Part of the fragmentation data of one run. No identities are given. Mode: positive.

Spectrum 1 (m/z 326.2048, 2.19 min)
-----
70.066 31
116.070 10
169.131 15
172.039 10
180.114 10
181.092 11
183.146 26
184.157 7
190.032 10
207.103 7
208.107 10
213.119 22
215.137 37
229.152 100
-----

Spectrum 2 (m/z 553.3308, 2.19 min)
-----
70.067 7
147.074 17
183.149 28
184.104 6
211.142 28
212.104 12
227.102 11
229.151 6
244.128 100
245.131 14
310.209 8
327.161 8
343.192 8
440.247 7
-----

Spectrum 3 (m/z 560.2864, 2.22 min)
-----
140.078 12
141.101 12
169.098 10
203.100 59
213.146 9
217.118 100
218.131 18
231.093 44
232.098 26
237.134 9
245.119 50
246.113 10
298.151 18
352.675 10
-----

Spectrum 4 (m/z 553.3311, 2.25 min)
-----
126.056 2
147.077 13
169.131 3
183.149 12
197.131 3
211.144 32
212.144 3
227.102 6
244.130 100
245.132 13
310.209 5
311.215 2
343.192 2
553.332 5
-----

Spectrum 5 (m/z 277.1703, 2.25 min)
-----
70.067 49
84.047 23
86.097 26
130.048 58
147.073 22
162.070 14
165.135 27
169.138 33
170.139 17
183.147 67
199.074 16
211.144 100
227.099 38
244.130 29
-----

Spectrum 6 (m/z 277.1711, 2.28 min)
-----
70.067 35
71.065 9
86.095 39
97.073 11
130.046 15
138.071 10
147.076 23
169.135 29
170.130 18
183.148 100
211.144 60
212.141 14
227.098 14
244.128 31
-----

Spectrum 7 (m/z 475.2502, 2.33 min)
-----
70.069 9
98.062 8
116.071 20
136.076 19
169.132 47
197.128 65
229.121 8
233.130 57
234.128 23
261.124 100
279.138 28
360.205 8
361.190 8
376.182 22
-----

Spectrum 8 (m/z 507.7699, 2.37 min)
-----
86.093 28
110.072 31
181.093 46
209.086 23
217.115 100
218.117 21
237.117 23
266.126 52
314.169 55
328.142 21
346.153 27
348.154 21
363.182 31
474.216 25
-----

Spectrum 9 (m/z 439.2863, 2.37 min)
-----
130.050 10
183.145 69
201.124 13
211.142 72
213.125 36
217.115 14
228.132 9
229.154 100
230.153 17
279.128 9
292.130 10
326.207 34
328.205 10
348.154 11
-----

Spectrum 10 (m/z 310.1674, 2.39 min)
-----
70.064 28
84.081 19
104.054 20
120.082 45
130.091 20
147.114 41
148.113 9
217.132 50
226.157 19
227.143 12
244.163 100
245.170 21
300.169 20
301.168 12
-----

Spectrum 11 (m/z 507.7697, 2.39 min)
-----
110.071 15
181.095 29
217.117 100
227.116 13
245.106 15
266.130 21
296.165 22
314.172 45
328.171 23
328.684 15
346.152 37
363.178 14
474.214 26
491.234 14
-----

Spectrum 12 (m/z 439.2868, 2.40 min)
-----
70.064 17
116.070 27
120.080 10
183.148 100
184.152 16
211.145 88
212.150 24
213.127 16
229.154 85
230.148 19
248.124 13
315.132 16
326.209 25
337.142 11
-----

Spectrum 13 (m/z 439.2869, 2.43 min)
-----
70.064 10
98.066 10
183.148 100
184.154 15
199.110 11
211.145 57
212.146 12
229.154 80
255.161 8
271.093 7
315.132 7
324.130 8
326.208 53
327.207 22
-----

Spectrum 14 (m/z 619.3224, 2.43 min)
-----
120.082 27
199.107 17
201.108 17
217.135 15
226.151 17
228.154 19
244.165 100
245.164 76
358.160 15
376.173 47
377.166 15
391.232 25
488.289 33
619.331 45
-----

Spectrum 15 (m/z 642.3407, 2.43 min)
-----
115.087 16
181.090 11
195.083 10
226.118 100
252.086 10
266.137 10
330.164 22
355.158 43
375.195 17
417.186 10
420.225 11
437.716 14
455.228 11
472.235 44
-----

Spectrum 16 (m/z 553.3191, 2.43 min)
-----
86.093 12
183.146 25
211.144 23
212.103 55
229.153 100
230.117 41
244.136 13
267.137 13
308.163 13
309.148 40
310.140 12
325.191 35
326.178 21
440.249 19
-----

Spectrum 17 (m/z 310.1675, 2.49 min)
-----
70.067 50
84.082 19
98.061 25
104.049 11
120.080 40
129.099 14
130.082 13
147.113 70
148.119 17
217.134 37
226.148 21
244.165 100
245.141 13
300.168 17
-----

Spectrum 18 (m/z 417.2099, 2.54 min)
-----
70.065 11
116.067 11
127.085 47
155.081 100
156.078 7
166.087 5
170.061 8
183.146 5
212.102 5
215.116 6
230.116 7
300.147 5
322.181 5
410.150 6
-----

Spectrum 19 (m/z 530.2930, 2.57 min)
-----
71.070 8
127.083 17
128.093 8
139.054 8
155.081 60
183.146 8
217.132 10
229.155 100
246.130 9
251.145 10
296.097 9
300.164 9
383.229 10
528.161 9
-----

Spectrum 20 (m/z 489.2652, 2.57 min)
-----
70.071 4
120.083 10
136.078 4
154.074 10
183.145 6
199.101 5
211.147 4
217.130 14
227.098 8
229.120 6
233.125 5
245.127 100
246.133 13
261.116 4
-----

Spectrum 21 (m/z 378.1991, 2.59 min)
-----
86.098 36
120.082 31
157.061 42
167.080 100
175.071 34
184.108 36
185.110 21
195.077 23
201.122 30
203.067 34
212.103 82
229.155 92
230.160 20
309.139 87
-----

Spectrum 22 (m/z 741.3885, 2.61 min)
-----
155.084 23
183.144 29
188.141 14
217.134 18
230.113 100
245.129 14
252.136 29
302.144 15
337.219 59
365.222 30
440.247 14
484.292 47
512.284 42
741.387 46
-----

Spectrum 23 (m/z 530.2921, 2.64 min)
-----
127.091 14
152.030 10
155.081 57
183.144 15
195.074 9
212.142 12
217.132 16
218.135 10
229.154 100
230.153 20
245.122 16
254.144 9
286.187 23
383.226 17
-----

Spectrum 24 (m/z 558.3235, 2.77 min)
-----
70.064 6
101.070 4
120.077 6
171.150 8
185.092 3
199.140 6
229.145 5
255.172 4
263.137 100
264.142 11
360.191 70
361.202 11
362.193 4
368.115 4
-----

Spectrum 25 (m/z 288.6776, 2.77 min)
-----
70.064 15
95.051 9
110.071 100
111.071 15
116.074 12
123.052 8
151.120 9
178.134 55
184.170 48
185.166 8
186.089 10
187.083 9
223.154 40
251.151 17
-----

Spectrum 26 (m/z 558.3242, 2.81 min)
-----
70.064 8
171.150 10
213.127 5
217.129 5
227.098 5
235.077 7
248.044 5
263.138 72
264.144 18
294.144 6
327.202 7
360.190 100
361.192 20
399.095 7
-----

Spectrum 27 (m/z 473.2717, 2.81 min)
-----
89.057 8
120.085 13
167.115 7
168.015 9
188.053 8
215.143 7
217.135 29
228.913 8
229.153 100
230.159 25
247.048 11
302.150 10
358.204 9
427.206 9
-----

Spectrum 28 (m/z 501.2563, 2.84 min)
-----
155.079 41
156.081 17
183.153 45
213.086 27
217.133 17
227.097 21
229.100 24
230.113 100
233.128 26
240.157 18
245.127 24
252.139 32
301.193 21
337.218 37
-----

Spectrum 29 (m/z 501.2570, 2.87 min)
-----
136.075 13
155.084 21
183.148 19
213.087 29
217.137 21
229.095 19
230.113 100
233.130 24
240.172 12
245.127 15
252.133 19
261.123 18
301.189 10
337.223 22
-----

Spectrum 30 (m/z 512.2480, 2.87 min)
-----
136.075 30
147.050 16
217.131 100
230.113 17
233.123 24
311.180 15
349.976 14
355.975 16
359.198 39
360.221 17
387.207 16
399.185 15
405.213 14
502.254 15
-----

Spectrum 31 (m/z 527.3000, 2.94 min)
-----
70.066 5
127.087 19
155.082 45
217.135 9
229.154 100
240.078 5
274.161 5
276.154 5
284.140 9
326.141 5
360.656 6
476.214 5
508.858 6
524.278 6
-----

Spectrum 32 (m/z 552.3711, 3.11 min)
-----
86.103 5
183.150 24
211.143 50
212.151 12
229.155 100
230.159 4
294.214 5
306.212 5
324.230 6
338.223 5
342.244 8
343.247 6
421.271 4
515.177 6
-----

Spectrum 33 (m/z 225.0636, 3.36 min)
-----
114.040 5
130.043 5
152.049 13
153.047 9
154.042 7
170.067 7
179.060 100
180.062 15
181.056 5
197.071 6
207.055 56
208.056 5
209.063 5
225.066 17
-----

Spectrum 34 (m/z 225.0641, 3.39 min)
-----
123.038 4
125.040 4
152.052 14
153.046 7
160.064 4
164.980 4
171.058 6
179.060 100
180.065 21
185.075 4
197.070 6
207.053 45
208.058 8
225.063 15
-----

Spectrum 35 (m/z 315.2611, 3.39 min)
-----
84.041 6
135.047 5
141.106 5
155.146 7
203.915 6
212.201 100
213.207 23
224.078 5
245.012 7
253.069 7
255.182 6
262.071 5
281.144 5
313.212 6
-----

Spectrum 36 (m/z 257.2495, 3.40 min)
-----
103.053 26
130.072 24
133.975 24
155.135 22
158.060 36
159.070 100
162.062 41
175.065 64
177.048 30
188.063 27
198.095 39
202.081 32
212.198 84
254.967 22
-----

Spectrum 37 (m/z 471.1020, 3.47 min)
-----
207.057 18
210.216 5
239.181 3
244.042 7
244.141 5
245.129 4
247.046 100
248.049 16
253.039 4
254.047 5
265.051 5
273.049 3
281.027 6
409.154 3
-----

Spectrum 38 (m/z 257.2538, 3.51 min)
-----
97.035 12
120.038 12
146.059 25
155.143 11
159.066 62
162.051 15
172.078 41
175.062 100
186.054 36
196.073 12
198.089 20
212.102 13
212.202 62
213.212 11
-----

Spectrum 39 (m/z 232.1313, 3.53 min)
-----
146.057 10
147.065 19
150.057 4
152.015 3
159.066 13
162.058 5
174.084 5
175.061 68
176.065 13
188.070 8
189.074 4
214.246 5
230.162 4
232.133 100
-----

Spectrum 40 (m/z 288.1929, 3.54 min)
-----
110.019 14
146.059 30
159.072 15
172.074 24
175.066 21
185.084 25
186.085 39
200.065 15
226.124 14
270.183 41
271.191 15
278.117 16
286.182 52
288.195 100
-----

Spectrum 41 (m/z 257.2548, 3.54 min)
-----
120.045 8
130.064 13
155.072 8
159.068 47
160.072 8
162.051 14
172.077 13
175.063 100
184.071 13
186.078 12
187.057 12
188.070 18
212.200 71
257.253 9
-----

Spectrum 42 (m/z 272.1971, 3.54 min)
-----
110.072 8
144.044 8
159.069 28
168.073 10
172.076 20
173.084 9
184.077 25
185.084 8
188.066 8
214.087 13
224.145 10
254.246 10
270.186 23
272.197 100
-----

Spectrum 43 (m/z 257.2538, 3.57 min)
-----
146.062 23
147.077 18
155.143 23
159.069 69
162.054 31
172.077 21
175.062 100
184.075 20
186.075 27
188.068 33
198.092 16
199.096 21
212.200 72
242.156 17
-----

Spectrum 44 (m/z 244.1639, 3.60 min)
-----
130.064 10
131.077 6
158.058 8
159.070 39
170.061 7
172.077 18
173.075 14
176.073 11
178.995 7
184.079 16
184.148 8
186.086 13
242.147 7
244.167 100
-----

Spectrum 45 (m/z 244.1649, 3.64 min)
-----
105.029 6
117.060 9
146.056 18
159.068 58
172.075 23
173.083 7
174.058 10
175.067 16
184.076 13
186.090 6
188.069 13
195.074 8
200.922 8
244.166 100
-----

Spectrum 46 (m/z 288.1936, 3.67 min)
-----
144.043 11
146.057 11
159.066 44
172.079 21
175.064 21
184.072 33
186.062 22
198.090 20
199.098 14
212.101 13
241.234 20
270.189 33
286.178 56
288.193 100
-----

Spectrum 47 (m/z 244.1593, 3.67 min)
-----
146.060 22
147.065 12
159.067 100
160.071 40
172.077 42
173.075 18
174.056 27
175.059 59
176.056 14
177.064 12
184.071 15
185.093 14
189.076 19
242.154 15
-----

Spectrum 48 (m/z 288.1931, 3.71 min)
-----
146.055 19
159.063 67
160.074 14
174.060 15
175.060 14
184.074 42
188.070 13
198.092 17
223.039 14
240.230 14
241.234 24
270.183 30
286.186 15
288.195 100
-----

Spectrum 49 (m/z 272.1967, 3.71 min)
-----
130.064 8
158.054 9
159.064 59
160.068 8
172.076 16
175.060 10
184.075 23
184.191 8
185.085 18
186.089 28
199.067 12
228.864 7
270.184 81
272.198 100
-----

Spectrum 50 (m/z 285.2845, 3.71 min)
-----
110.059 13
134.056 17
159.067 64
162.054 14
175.062 30
176.065 13
184.069 23
185.080 23
186.053 34
198.091 43
212.105 17
240.228 100
252.005 13
270.185 27
-----

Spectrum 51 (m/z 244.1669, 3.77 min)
-----
102.969 4
145.052 6
146.062 6
159.068 67
160.070 11
172.075 20
173.077 6
175.063 6
184.079 9
185.075 6
216.106 5
220.173 5
242.148 10
244.169 100
-----

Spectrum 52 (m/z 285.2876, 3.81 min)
-----
147.065 13
158.062 8
159.065 30
172.074 14
175.061 12
183.068 12
184.073 17
186.059 9
196.073 8
198.091 27
226.122 9
240.234 100
241.234 35
270.181 12
-----

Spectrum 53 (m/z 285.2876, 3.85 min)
-----
146.058 10
158.060 11
159.067 20
162.054 20
171.074 8
172.070 11
173.084 9
183.172 11
184.072 19
186.063 11
198.092 30
240.231 100
241.240 11
270.184 52
-----

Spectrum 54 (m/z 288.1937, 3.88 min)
-----
158.057 20
159.066 32
162.054 10
172.074 16
175.063 15
183.065 11
184.075 28
186.063 14
198.091 36
199.083 13
240.231 27
241.234 29
286.180 65
288.196 100
-----

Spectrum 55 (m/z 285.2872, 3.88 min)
-----
95.089 7
158.056 12
159.067 21
160.079 7
172.074 11
175.062 9
176.073 8
184.075 34
185.081 10
186.054 10
198.090 34
240.143 7
240.232 100
241.230 16
-----

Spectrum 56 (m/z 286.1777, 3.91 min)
-----
156.078 11
159.069 29
160.075 11
162.052 20
175.061 23
183.069 13
183.172 11
184.074 30
185.083 19
188.073 11
198.091 25
240.231 100
241.236 26
286.179 93
-----

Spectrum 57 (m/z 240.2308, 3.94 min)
-----
72.084 7
120.045 5
130.072 5
159.070 16
166.169 5
168.082 26
172.074 26
174.041 6
184.074 100
185.081 62
186.087 7
187.092 5
198.101 5
226.239 5
-----

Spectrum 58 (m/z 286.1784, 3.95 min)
-----
130.062 8
158.059 10
159.066 43
162.057 11
175.061 15
183.067 11
184.074 34
186.061 19
188.069 8
198.090 24
240.134 14
240.232 89
241.238 23
286.181 100
-----

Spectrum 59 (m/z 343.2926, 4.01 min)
-----
109.098 4
123.116 4
170.969 4
183.170 11
192.873 5
202.089 3
240.231 100
241.234 19
266.141 4
327.190 3
-----

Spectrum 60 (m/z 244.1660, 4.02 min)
-----
130.057 7
136.927 6
159.069 29
160.071 20
161.049 8
163.159 7
172.078 15
173.079 9
174.075 5
175.064 8
184.100 6
186.054 16
188.061 7
244.169 100
-----

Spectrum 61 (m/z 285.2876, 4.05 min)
-----
159.067 19
162.055 10
172.077 8
174.058 6
175.066 6
183.172 7
184.073 14
185.082 8
188.066 7
198.092 16
199.095 6
202.085 6
240.233 100
241.235 19
-----

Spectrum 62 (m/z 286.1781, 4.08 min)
-----
158.058 13
159.068 50
160.072 9
162.058 13
172.075 17
175.062 33
183.063 15
183.173 11
184.073 34
198.090 35
240.138 11
240.232 99
241.235 12
286.180 100
-----

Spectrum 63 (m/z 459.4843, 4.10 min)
-----
136.920 3
156.081 4
170.136 3
188.070 3
200.231 4
212.235 5
230.246 100
231.252 18
260.165 12
349.248 2
351.133 2
358.239 2
391.137 5
452.210 3
-----

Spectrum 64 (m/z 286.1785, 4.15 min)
-----
158.058 12
159.067 79
162.055 38
172.073 26
175.061 48
176.066 13
183.065 12
184.075 34
186.082 14
188.071 11
198.088 49
199.098 16
240.233 38
286.180 100
-----

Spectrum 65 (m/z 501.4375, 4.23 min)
-----
149.012 7
153.117 4
171.162 8
212.230 9
214.252 12
230.247 100
231.247 15
260.143 5
306.877 7
314.099 5
356.156 5
369.878 7
377.134 5
401.492 7
-----

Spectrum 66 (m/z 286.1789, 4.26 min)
-----
158.059 13
159.067 48
160.071 12
162.054 15
172.075 21
175.060 38
183.067 24
184.076 36
186.081 11
188.071 13
198.089 47
199.095 9
212.105 11
286.179 100
-----

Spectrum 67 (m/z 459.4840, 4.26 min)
-----
200.236 18
209.172 5
230.245 100
231.245 12
260.165 46
261.172 10
264.003 5
268.266 5
311.247 5
327.120 6
358.697 5
368.212 4
370.982 5
457.729 5
-----

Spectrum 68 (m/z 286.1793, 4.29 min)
-----
146.060 8
158.058 13
159.067 48
162.054 20
172.076 17
175.064 28
183.066 12
184.076 29
185.081 11
188.070 11
198.090 32
199.093 12
240.138 9
286.181 100
-----

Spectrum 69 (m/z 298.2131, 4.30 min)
-----
158.059 7
159.069 39
172.076 41
173.089 11
183.068 15
184.073 23
186.088 8
188.070 13
198.095 6
199.101 13
202.080 6
210.105 9
296.222 13
298.215 100
-----

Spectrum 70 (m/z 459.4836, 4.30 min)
-----
82.066 4
115.967 4
175.068 5
200.235 7
201.235 5
212.235 8
230.244 100
231.250 21
258.153 3
260.164 21
261.161 13
336.256 4
-----

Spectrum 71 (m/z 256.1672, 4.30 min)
-----
130.064 7
146.061 25
158.058 5
159.070 17
172.070 6
174.055 5
175.063 38
176.073 5
186.053 100
187.063 6
188.066 20
200.065 7
201.073 10
202.084 6
-----

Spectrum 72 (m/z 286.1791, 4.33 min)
-----
146.060 8
147.064 8
158.060 8
159.067 53
160.073 9
162.053 22
172.076 18
175.061 35
184.075 28
188.073 9
198.091 31
199.095 13
212.107 7
286.181 100
-----

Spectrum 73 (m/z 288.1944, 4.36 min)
-----
146.061 4
158.059 6
159.068 34
160.071 4
162.054 8
172.075 9
175.064 17
176.071 3
184.074 10
188.069 4
198.090 11
226.125 3
286.182 26
288.197 100
-----

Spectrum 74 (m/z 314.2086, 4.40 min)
-----
111.118 7
158.057 9
159.064 16
162.054 8
174.054 7
175.060 19
184.071 7
188.073 7
212.106 9
268.264 100
269.275 18
298.216 17
312.190 11
314.208 42
-----

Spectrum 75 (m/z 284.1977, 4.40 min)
-----
158.062 17
159.068 61
160.074 16
162.056 34
172.077 24
175.062 42
183.068 31
184.074 83
185.080 29
186.056 65
188.071 25
198.091 100
212.106 22
240.141 16
-----

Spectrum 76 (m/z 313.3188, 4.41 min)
-----
159.072 6
160.073 8
172.076 14
183.060 4
184.074 6
188.064 5
197.080 6
198.094 6
216.103 5
254.155 4
260.062 4
268.263 100
269.267 22
296.202 9
-----

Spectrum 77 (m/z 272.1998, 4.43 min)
-----
130.067 1
159.068 38
160.072 7
168.081 3
172.075 18
173.082 5
175.061 3
184.076 22
185.081 15
186.089 6
187.093 1
198.092 2
270.187 38
272.203 100
-----

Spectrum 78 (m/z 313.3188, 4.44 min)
-----
158.062 11
159.066 17
160.076 9
172.069 15
175.062 5
176.071 5
184.078 8
185.088 8
196.077 10
198.091 5
231.127 5
268.265 100
269.267 22
270.275 5
-----

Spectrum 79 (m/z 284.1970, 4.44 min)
-----
158.059 26
159.068 58
160.074 24
162.056 28
172.075 25
174.054 17
175.063 17
183.068 35
184.075 92
185.082 27
186.058 30
198.091 100
212.105 20
240.140 18
-----

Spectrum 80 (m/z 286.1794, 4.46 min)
-----
158.060 12
159.068 49
160.074 8
162.055 15
172.076 15
175.062 17
183.067 16
184.076 45
185.080 10
186.076 8
198.092 46
199.096 12
212.105 8
286.182 100
-----

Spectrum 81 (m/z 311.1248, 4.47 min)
-----
142.949 9
144.036 9
158.054 10
159.068 34
160.077 9
184.076 21
185.078 14
188.068 15
196.082 9
216.107 12
221.083 9
251.126 9
258.154 8
268.264 100
-----

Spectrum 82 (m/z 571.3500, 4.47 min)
-----
131.077 2
160.064 2
226.113 1
268.176 2
270.189 2
272.196 3
279.107 2
284.194 2
286.180 100
287.182 21
288.195 16
289.197 3
298.230 1
568.288 1
-----

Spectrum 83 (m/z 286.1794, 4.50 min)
-----
146.060 9
158.061 18
159.068 81
162.054 25
172.075 20
175.062 54
183.066 14
184.075 33
185.081 10
188.069 24
198.091 35
199.096 11
284.200 9
286.181 100
-----

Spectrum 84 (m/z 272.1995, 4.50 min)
-----
147.067 3
159.068 42
160.070 6
168.080 4
172.075 17
173.081 7
175.063 8
184.074 33
185.081 21
186.088 10
188.069 2
198.090 2
270.186 47
272.201 100
-----

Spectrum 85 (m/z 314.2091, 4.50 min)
-----
158.059 10
159.068 15
172.076 16
184.073 16
185.083 10
186.085 7
188.070 5
210.087 6
211.206 9
230.119 7
268.265 100
269.265 26
296.198 7
314.210 58
-----

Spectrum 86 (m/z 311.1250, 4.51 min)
-----
146.064 10
159.071 5
161.041 4
162.062 4
172.071 10
175.062 12
184.075 14
185.075 5
198.090 5
207.049 4
210.086 4
226.086 6
268.263 100
296.185 6
-----

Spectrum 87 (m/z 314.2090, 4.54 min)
-----
158.060 7
159.068 17
160.074 8
162.055 7
172.076 16
175.062 18
184.077 7
185.074 8
188.072 10
245.101 7
268.264 100
269.264 20
296.196 9
314.211 61
-----

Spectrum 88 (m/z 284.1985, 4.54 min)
-----
146.055 8
159.068 67
160.074 33
172.076 19
174.054 10
175.059 23
184.074 23
185.085 10
186.056 39
188.071 12
198.088 25
199.098 11
212.104 9
284.200 100
-----

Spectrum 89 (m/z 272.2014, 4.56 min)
-----
130.066 1
158.059 1
159.069 36
160.071 6
168.080 3
172.077 25
173.081 4
184.076 21
185.082 12
186.089 5
187.094 1
198.090 1
270.186 22
272.203 100
-----

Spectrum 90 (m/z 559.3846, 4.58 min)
-----
159.065 5
189.033 2
247.131 2
270.186 31
271.185 6
272.200 100
273.206 23
274.188 3
288.196 70
289.199 20
290.197 5
299.219 4
334.389 2
335.147 2
-----

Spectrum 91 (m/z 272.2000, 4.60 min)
-----
158.067 2
159.069 31
160.070 3
168.081 2
172.074 16
173.079 3
175.061 3
184.075 17
185.083 15
186.082 5
187.092 2
199.093 2
270.186 23
272.202 100
-----

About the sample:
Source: Pseudomonas aeruginosa
Instrument: microTOF LC
Strain: PA14
Genotype: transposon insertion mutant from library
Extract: ethyl acetate/methanol
Data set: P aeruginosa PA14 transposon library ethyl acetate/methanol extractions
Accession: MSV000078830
